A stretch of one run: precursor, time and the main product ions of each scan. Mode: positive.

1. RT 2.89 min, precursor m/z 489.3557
95.0844[76],
98.9775[16],
109.0999[26],
113.0974[93],
119.0805[21],
121.0993[17],
133.1020[34],
135.0790[25],
135.1146[37],
141.0936[18],
145.1025[24],
149.0941[19],
159.1190[18],
163.1092[29],
167.1101[90],
171.1140[70],
185.1031[51],
185.1326[44],
186.1239[23],
237.1669[19],
254.2013[28],
315.2288[42],
323.2298[17],
331.2384[15],
435.3317[17],
453.3333[27],
471.3501[100],
472.3555[54]

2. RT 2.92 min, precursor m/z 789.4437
95.0856[22],
109.1010[11],
113.0960[100],
114.0991[15],
121.1016[16],
123.0806[14],
139.1127[23],
141.0908[11],
145.1043[11],
159.1151[15],
161.1329[14],
167.1062[14],
173.1316[13],
183.1188[11],
185.1226[19],
201.1302[12],
271.2077[15],
289.2206[15],
435.3240[19],
453.3383[50],
454.3429[13],
471.3486[56],
472.3514[14],
489.3616[32],
633.4057[53],
634.4075[19],
651.4170[87],
652.4294[25]

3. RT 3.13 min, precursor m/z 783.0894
79.0214[80],
217.0497[3],
289.0762[8],
292.0154[6],
302.0499[9],
303.0512[4],
307.0334[6],
309.0157[5],
309.0519[8],
317.0690[12],
318.0663[3],
335.0330[39],
336.0400[4],
336.9859[3],
337.0280[8],
338.0231[15],
353.0442[100],
354.0483[13],
355.0435[17],
431.0514[8],
432.0563[3]

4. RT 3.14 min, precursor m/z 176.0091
77.9868[6],
86.0039[26],
87.0075[6],
87.9997[5],
94.9855[7],
95.0101[100],
95.1135[5],
101.8510[6],
102.9520[5],
103.9946[7],
104.0118[28],
105.0172[15],
113.0091[5],
116.0037[8],
116.9999[6],
125.0113[9],
134.0162[4],
146.0105[16]

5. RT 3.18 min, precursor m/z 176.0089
76.9991[10],
78.9940[4],
86.0025[14],
86.9953[15],
95.0097[100],
96.9957[5],
97.0119[4],
104.0149[55],
107.0015[3],
109.9923[10],
116.0062[11],
116.0923[4],
125.0108[9],
138.9731[3],
146.0054[3],
155.0110[4]

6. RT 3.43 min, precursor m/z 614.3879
109.1026[6],
119.0845[3],
123.0437[24],
123.0793[6],
137.0958[12],
147.0800[4],
151.0746[4],
165.0909[100],
166.0957[8],
197.1192[11],
249.1499[5],
299.1848[23]

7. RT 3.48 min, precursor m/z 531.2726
91.0539[7],
107.0957[19],
108.0865[9],
111.0442[10],
119.0854[100],
120.0841[9],
123.0988[10],
133.0635[30],
136.9731[13],
142.0806[11],
157.1031[11],
235.1582[11],
243.1852[13],
322.1698[9],
323.1798[5],
339.1728[10],
350.0851[9],
384.1842[11],
441.3649[14],
452.2046[9]

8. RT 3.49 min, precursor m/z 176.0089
76.9992[25],
86.0066[46],
86.0891[13],
86.9942[22],
95.0091[100],
102.9508[7],
104.0157[77],
107.0003[18],
109.9864[16],
115.9909[14],
116.0065[31],
146.0058[13]

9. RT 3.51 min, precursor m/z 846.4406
83.0501[3],
86.0293[5],
107.0863[12],
111.0454[8],
114.0681[3],
119.0858[100],
120.0849[4],
135.0478[4],
135.0794[46],
147.0660[11],
157.0998[5],
202.0894[5],
211.8871[3],
215.1463[4],
249.1480[4],
276.9791[5],
281.1386[15],
296.1154[3],
415.2124[79],
416.2226[21],
590.1523[3],
757.4472[3]

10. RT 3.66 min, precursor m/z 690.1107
322.0247[18],
324.0219[3],
337.0484[100],
338.0519[13],
339.0454[15]

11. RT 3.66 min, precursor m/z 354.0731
117.0723[3],
146.0639[5],
156.0557[5],
173.0650[4],
175.0725[3],
183.0463[4],
203.0710[16],
213.0546[3],
215.9535[5],
220.0277[5],
229.0583[5],
230.0638[5],
231.0634[12],
234.0043[4],
236.9928[4],
248.0328[5],
256.0862[6],
259.0600[22],
274.0145[5],
277.0330[10],
278.9995[4],
287.0564[6],
294.0393[9],
322.0202[33],
323.2623[4],
324.0314[9],
337.0494[100],
338.0490[10]

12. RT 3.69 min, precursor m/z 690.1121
259.0619[5],
287.0584[4],
322.0268[21],
323.0262[4],
324.0278[5],
337.0488[100],
338.0529[19],
339.0458[14]

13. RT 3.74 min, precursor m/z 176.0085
86.0058[53],
86.0528[7],
86.9961[23],
87.9995[9],
89.0286[15],
89.1010[9],
95.0086[100],
96.0047[17],
104.0151[48],
109.9868[19],
113.0217[13],
116.0063[20],
119.9995[9],
121.9640[8],
125.0099[14],
125.9959[9],
137.1476[10],
146.0032[11]

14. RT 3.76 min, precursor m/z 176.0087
86.0064[22],
86.0390[13],
88.0677[5],
88.9920[5],
95.0088[100],
95.9991[10],
101.9989[9],
104.0138[34],
107.0017[13],
109.9735[10],
116.0086[12],
116.9942[10],
118.0016[15],
119.0997[4],
125.0109[40],
146.0087[19]

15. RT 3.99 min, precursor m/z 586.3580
85.0652[9],
119.0861[9],
123.0428[5],
137.0965[12],
149.0939[4],
165.0919[100],
166.0963[7],
183.1010[11],
201.1139[4],
249.1507[11],
267.1610[13],
285.1729[10],
301.1780[5],
311.1683[4],
329.1786[10],
347.1896[3],
369.2288[5],
413.2347[9],
431.2545[4],
449.2571[5],
450.2567[6],
467.2682[5],
570.4901[3]

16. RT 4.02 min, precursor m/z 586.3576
85.0652[4],
109.1032[4],
137.0983[11],
153.0939[4],
163.0800[4],
165.0935[100],
166.0977[8],
183.0983[16],
195.1073[3],
201.0556[3],
201.1138[6],
220.1292[5],
249.1484[16],
267.1578[6],
268.1569[4],
313.1666[7],
329.1758[7],
347.1324[3],
431.2454[4],
449.2530[7],
467.2693[3]

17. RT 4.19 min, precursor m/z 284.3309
189.0938[2],
227.0779[2],
239.0997[2],
241.0845[5],
242.0859[2],
245.1373[2],
255.0882[3],
284.3309[100]

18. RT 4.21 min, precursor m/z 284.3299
131.0863[5],
166.0151[2],
224.0030[4],
225.0909[3],
239.1106[2],
241.0720[6],
242.0904[2],
255.0298[4],
256.1152[4],
279.0953[3],
284.3322[100]

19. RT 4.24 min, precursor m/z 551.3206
91.0584[3],
95.0496[17],
123.0453[21],
137.0966[7],
150.0705[9],
153.0933[4],
163.0790[3],
165.0936[100],
166.0968[12]

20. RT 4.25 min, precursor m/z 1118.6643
85.0657[6],
123.0447[15],
137.0993[4],
153.0916[4],
165.0922[100],
166.0929[8],
249.1508[24],
533.3295[4],
568.3555[20],
569.3585[8]

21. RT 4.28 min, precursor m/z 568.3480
123.0437[16],
133.0941[3],
137.0953[10],
153.0840[3],
165.0897[100],
169.1201[5],
191.1429[3],
215.1372[4],
249.1445[9],
251.1609[7],
267.1562[3],
431.2427[4]

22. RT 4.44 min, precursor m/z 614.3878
85.0298[7],
95.0883[8],
99.0795[8],
111.0464[13],
119.0860[7],
123.0448[9],
123.0813[11],
137.0595[15],
137.0978[12],
149.1019[8],
153.0918[8],
161.0997[13],
165.0917[100],
193.0881[10],
197.1163[8],
213.1575[9],
234.1966[7],
243.1070[14],
249.1466[11],
283.1737[16],
287.1215[13],
289.0392[9],
301.1794[13],
314.2105[16],
397.2343[12],
422.2268[8],
446.2742[18],
463.2603[13]

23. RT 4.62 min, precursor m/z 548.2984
83.0494[6],
85.0269[6],
91.0561[4],
107.0867[6],
111.0472[5],
119.0842[100],
120.0861[13],
129.0533[5],
133.0636[12],
134.0672[4],
135.0831[3],
136.0792[3],
199.1074[3],
263.1166[11],
307.1138[3],
397.1920[8],
411.1745[6],
531.2650[13]

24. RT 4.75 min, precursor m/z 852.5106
85.0654[6],
123.0457[9],
137.0949[7],
149.0591[7],
149.0991[6],
165.0911[100],
166.0956[13],
191.1072[20],
217.1239[15],
241.1213[9],
243.1081[7],
245.0871[7],
245.1182[8],
259.1412[5],
260.1770[6],
283.1664[9],
287.1298[14],
288.1694[12],
301.1814[14],
311.1643[36],
329.1759[63],
330.1788[13],
347.1856[20],
413.2324[12],
431.2419[14],
449.2534[63],
450.2536[11],
733.4214[6]

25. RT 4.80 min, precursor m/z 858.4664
165.0872[2],
204.0686[2],
278.1448[2],
291.1534[4],
307.1482[7],
308.1566[2],
324.1524[2],
325.1622[4],
387.1763[2],
431.2528[2],
446.1902[2],
461.2354[2],
487.2247[2],
489.2415[3],
490.2446[4],
574.3069[2],
589.3027[2],
590.2914[2],
591.3132[15],
592.3169[6],
626.3273[2],
653.3312[2],
727.4057[2],
728.4080[3],
755.3975[16],
756.4092[7],
757.4050[3],
858.4690[100]

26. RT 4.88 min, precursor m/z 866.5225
85.0645[6],
95.0487[4],
99.0810[6],
109.1006[3],
119.0839[4],
123.0432[9],
137.0959[8],
147.0809[4],
149.0982[4],
153.0918[5],
165.0908[100],
166.0941[10],
183.1022[8],
249.1484[20],
299.1816[4],
311.1638[8],
329.1749[4],
347.1845[4],
463.2665[12],
866.5228[6]

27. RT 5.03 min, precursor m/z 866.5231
123.0447[18],
147.0779[11],
165.0905[100],
189.0922[15],
199.0758[9],
227.0733[10],
241.1222[12],
249.1514[13],
259.1696[14],
269.1137[16],
283.1688[13],
287.1236[19],
287.1685[12],
301.1830[31],
311.1640[79],
312.1669[27],
329.1738[60],
330.1771[12],
343.1882[29],
361.1975[11],
413.2321[16],
445.2591[31],
446.2677[9],
463.2657[59],
715.4125[21],
716.4092[11],
747.4265[44],
748.4374[10]

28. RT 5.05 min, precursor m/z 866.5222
81.0683[9],
85.0635[25],
123.0448[20],
165.0902[100],
215.1072[9],
217.1193[9],
233.1214[16],
239.1676[7],
241.1212[8],
259.1216[11],
259.1706[28],
269.1160[13],
283.1710[23],
287.1172[7],
301.1422[10],
301.1753[15],
311.1631[58],
312.1689[10],
329.1751[29],
330.1747[8],
343.1892[18],
343.2352[8],
361.2023[17],
413.2358[24],
445.2626[32],
463.2633[54],
464.2786[16],
747.4357[16]

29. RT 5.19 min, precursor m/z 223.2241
78.0473[11],
81.0695[7],
82.0667[10],
91.0536[17],
93.0715[19],
94.0703[10],
96.0464[8],
103.0514[7],
105.0444[9],
105.0711[8],
107.0851[19],
108.0868[10],
109.0680[10],
109.1003[20],
122.0928[7],
124.1189[8],
136.1030[7],
138.1333[14],
149.1358[40],
150.1380[100],
153.9605[9],
154.9936[19],
166.9447[6],
180.9227[7],
206.2022[11],
223.2278[5]

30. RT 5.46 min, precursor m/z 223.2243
80.0627[13],
81.0677[27],
91.0513[14],
92.0572[14],
93.0682[19],
94.0756[28],
95.0472[14],
95.0854[11],
96.0483[11],
105.0698[10],
106.0725[29],
107.0848[30],
108.0913[27],
119.0589[8],
120.0619[19],
121.1029[42],
122.1055[100],
123.1177[14],
134.0818[16],
135.1160[14],
136.1217[19],
149.1323[46],
150.1349[94],
151.1372[25],
153.9616[16],
178.1587[9],
206.1778[13],
206.2010[13]

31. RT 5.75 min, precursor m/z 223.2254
82.0719[11],
92.0628[11],
93.0701[29],
94.0714[13],
95.0484[9],
95.0848[8],
97.1019[14],
105.0477[22],
105.0719[10],
106.0738[41],
107.0867[42],
108.0901[32],
110.0640[13],
114.9522[16],
119.0886[12],
121.1030[31],
122.1035[17],
122.9430[14],
123.1181[10],
124.1230[18],
132.9519[9],
136.1222[9],
149.1355[73],
150.1386[100],
161.7959[9],
163.1477[13],
206.2168[17],
213.9667[9]

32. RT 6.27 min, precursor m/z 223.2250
79.0525[23],
80.0553[8],
81.0737[16],
83.0848[9],
91.0537[50],
93.0715[35],
94.0756[22],
103.9572[10],
105.0466[17],
105.0701[49],
106.0523[17],
107.0863[48],
108.0898[53],
109.0619[11],
109.0992[21],
110.0661[14],
120.9467[13],
122.1028[47],
124.1181[49],
132.9588[11],
135.1090[19],
138.1327[8],
147.1155[12],
149.1336[43],
150.1351[100],
151.1453[9],
206.1971[14],
223.2288[22]

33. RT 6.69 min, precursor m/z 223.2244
82.0207[16],
91.0543[52],
92.0500[18],
93.0685[35],
94.0745[45],
96.0533[12],
96.0852[11],
105.0390[6],
105.0709[11],
106.0442[13],
107.0841[45],
108.0881[30],
120.0680[12],
121.0975[26],
122.1047[10],
123.1160[31],
124.1223[17],
134.0750[9],
135.1178[10],
136.1115[10],
149.1322[100],
150.1348[88],
156.9599[5],
206.1899[7]

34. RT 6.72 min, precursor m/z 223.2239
77.0360[8],
81.0684[10],
83.0878[13],
91.0555[22],
92.0589[33],
93.0686[14],
94.0723[13],
96.0854[8],
105.0456[19],
107.0862[41],
108.0915[18],
120.0645[5],
120.0886[9],
121.1015[21],
122.1095[10],
124.1189[8],
133.1003[6],
135.1190[7],
136.1207[12],
149.1327[39],
150.1372[100],
164.1562[10],
206.1978[48],
223.2263[6]

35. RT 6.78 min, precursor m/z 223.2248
79.0566[7],
81.0631[7],
91.0552[20],
92.0587[11],
93.0715[5],
94.0738[15],
95.0529[7],
95.0870[7],
96.0558[9],
106.0758[5],
107.0869[54],
109.1027[13],
119.0871[10],
122.1065[27],
123.1185[12],
135.1243[16],
136.1278[13],
140.9659[4],
142.9270[4],
149.1344[19],
150.1381[100],
156.9515[5],
164.1474[4],
167.0758[5],
170.9641[4],
206.2001[41]

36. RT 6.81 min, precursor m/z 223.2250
79.0555[11],
80.0569[16],
81.0688[10],
91.0561[9],
93.0696[10],
94.0732[15],
95.0512[25],
105.0424[11],
105.0690[14],
107.0856[48],
108.0886[50],
109.0676[14],
121.1011[12],
124.1212[15],
135.1187[8],
136.1199[10],
149.1289[33],
150.1132[7],
150.1352[100],
164.1552[10],
206.2026[14],
223.2265[9]

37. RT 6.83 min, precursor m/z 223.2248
79.0513[5],
81.0620[10],
92.0591[61],
93.0721[27],
95.0881[9],
101.9331[6],
105.0432[31],
105.0728[14],
107.0860[7],
108.0898[24],
121.1086[11],
122.1014[12],
123.1153[20],
134.0701[7],
136.1213[6],
149.1336[48],
150.0996[9],
150.1371[100],
152.9491[6],
206.2038[55],
223.2235[9]

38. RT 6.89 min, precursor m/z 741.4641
307.1118[5],
327.0779[9],
383.1419[24],
384.1526[6],
439.2074[45],
440.1990[8],
495.2701[90],
496.2770[33],
497.2776[4],
551.3324[44],
552.3322[15],
607.3947[61],
608.3975[23],
609.4067[5],
663.4597[100],
664.4650[38],
665.4681[5],
685.4385[5]

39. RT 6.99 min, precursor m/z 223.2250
79.0567[9],
81.0694[15],
85.9801[12],
92.0608[9],
93.0719[27],
94.0747[17],
106.0429[10],
106.0752[15],
107.0873[8],
108.0621[12],
108.0878[22],
110.1092[10],
120.0901[13],
121.1014[11],
122.1039[7],
123.1174[5],
135.1199[9],
136.1220[7],
149.1330[18],
150.1377[100],
206.2015[29],
223.2266[12]

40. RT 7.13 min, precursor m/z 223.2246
79.0557[42],
83.0743[8],
91.0531[37],
93.0704[28],
94.0735[13],
95.0845[8],
105.0702[9],
106.0488[12],
107.0839[71],
108.0908[21],
121.1075[26],
122.1053[24],
133.0759[6],
134.0777[8],
149.1327[33],
150.1370[100],
162.1319[8],
165.1597[6],
206.1955[15],
223.2218[21]

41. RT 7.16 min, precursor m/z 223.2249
79.0567[12],
91.0547[20],
92.0632[13],
93.0709[47],
94.0731[9],
95.0871[17],
105.0693[11],
107.0854[17],
108.0847[28],
109.1032[9],
110.1043[18],
121.1002[8],
122.1056[27],
132.9643[11],
136.1205[26],
149.1324[100],
150.1365[77],
155.9724[11],
206.2025[21]

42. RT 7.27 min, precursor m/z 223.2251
81.0698[24],
91.0526[8],
92.0569[9],
93.0703[6],
94.0746[7],
95.0463[19],
95.0816[6],
96.0891[9],
104.0584[6],
105.0439[10],
105.0726[17],
107.0859[35],
108.0892[5],
109.0999[7],
119.0567[12],
120.0598[7],
135.1198[7],
136.1206[4],
149.1337[100],
149.8382[12],
150.1346[60],
151.1393[23],
206.1743[5],
206.1996[58]

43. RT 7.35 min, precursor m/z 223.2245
80.0589[8],
81.0707[14],
91.0542[17],
92.0536[9],
93.0732[8],
94.0727[9],
95.0864[10],
105.0424[9],
105.0695[12],
106.0455[16],
106.0670[7],
107.0861[24],
108.0866[10],
121.1003[9],
122.1002[24],
124.0646[10],
135.1191[15],
136.1207[23],
149.1335[34],
150.1376[100],
206.2018[26],
207.1926[8]

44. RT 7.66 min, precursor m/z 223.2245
79.0539[21],
91.0542[19],
92.0558[8],
93.0672[34],
95.0803[7],
106.0247[7],
106.0749[7],
107.0852[38],
108.0882[13],
109.0962[8],
119.0845[5],
121.0994[13],
133.0733[9],
136.1174[8],
149.1313[41],
150.1349[100],
205.1886[7],
205.8759[6],
223.2207[8]

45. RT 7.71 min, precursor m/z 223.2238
79.0531[21],
82.0736[10],
91.0527[23],
92.0589[5],
93.0722[8],
94.0734[27],
95.0486[17],
95.0714[14],
105.0481[25],
105.0717[15],
106.0517[9],
107.0870[57],
108.0948[10],
109.0941[9],
110.1036[9],
120.0624[10],
120.0940[9],
121.0412[17],
121.1035[36],
135.1181[15],
136.1147[12],
149.1405[10],
150.1357[100],
206.2001[32],
223.2277[7]

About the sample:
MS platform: Maxis II HD Bruker q-TOF
Preparation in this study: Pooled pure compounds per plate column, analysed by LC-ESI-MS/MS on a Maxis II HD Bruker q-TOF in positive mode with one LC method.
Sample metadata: run type: standard; material: 4,9-dimethoxyfuro[3,2-g]chromen-7-one
Dataset: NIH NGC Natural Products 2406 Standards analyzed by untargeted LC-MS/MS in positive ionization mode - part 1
